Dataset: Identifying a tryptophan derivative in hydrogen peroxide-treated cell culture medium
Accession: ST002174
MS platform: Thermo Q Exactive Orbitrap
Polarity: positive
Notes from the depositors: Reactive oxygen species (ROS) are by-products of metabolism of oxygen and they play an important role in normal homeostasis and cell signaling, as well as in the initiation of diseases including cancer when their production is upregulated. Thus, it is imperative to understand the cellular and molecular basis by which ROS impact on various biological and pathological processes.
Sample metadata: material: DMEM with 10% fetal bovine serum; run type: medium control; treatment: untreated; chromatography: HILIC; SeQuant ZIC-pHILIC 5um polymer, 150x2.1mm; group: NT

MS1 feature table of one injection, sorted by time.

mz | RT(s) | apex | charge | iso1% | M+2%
561.1947 | 689 | 1.9e5 | - | - | -
157.0794 | 689 | 1.8e5 | - | - | -
203.2225 | 689 | 1.8e5 | - | - | -
353.4302 | 689 | 1.7e5 | - | - | -
115.4049 | 689 | 1.2e5 | - | - | -
88.3566 | 689 | 1.1e5 | - | - | -
264.0466 | 691 | 4.3e5 | - | - | -
120.1020 | 691 | 4.2e5 | - | - | -
184.0384 | 691 | 3.2e5 | - | - | -
184.0407 | 691 | 2.3e5 | - | - | -
184.1400 | 691 | 2.1e5 | - | - | -
294.5791 | 691 | 2.1e5 | - | - | -
265.0791 | 691 | 1.9e5 | - | - | -
183.5750 | 691 | 1.6e5 | - | - | -
71.0734 | 691 | 9.2e4 | - | - | -
183.8905 | 692 | 3.8e5 | - | - | -
592.1603 | 692 | 3.4e5 | - | - | -
378.1227 | 692 | 3.2e5 | 2 | 62 | -
578.2256 | 692 | 2.4e5 | - | - | -
183.9066 | 692 | 2.0e5 | - | - | -
100.0761 | 692 | 1.6e5 | - | - | -
101.0601 | 692 | 1.6e5 | - | - | -
166.0622 | 692 | 1.5e5 | - | - | -
203.1135 | 694 | 2.2e5 | - | - | -
386.1115 | 694 | 2.0e5 | - | - | -
480.6533 | 694 | 1.9e5 | - | - | -
560.0776 | 694 | 1.7e5 | - | - | -
307.5743 | 695 | 2.1e5 | - | - | -
449.0868 | 695 | 2.0e5 | - | - | -
562.0720 | 695 | 1.4e5 | - | - | -
261.9728 | 695 | 1.1e5 | - | - | -
297.5873 | 696 | 2.9e5 | - | - | -
561.0748 | 696 | 1.9e5 | - | - | -
128.0706 | 696 | 7.6e4 | - | - | -
172.0735 | 696 | 6.3e4 | - | - | -
222.0284 | 698 | 3.3e5 | - | - | -
249.0530 | 698 | 2.0e5 | - | - | -
183.8932 | 698 | 1.8e5 | - | - | -
302.0626 | 698 | 1.2e5 | - | - | -
138.0581 | 698 | 9.6e4 | - | - | -
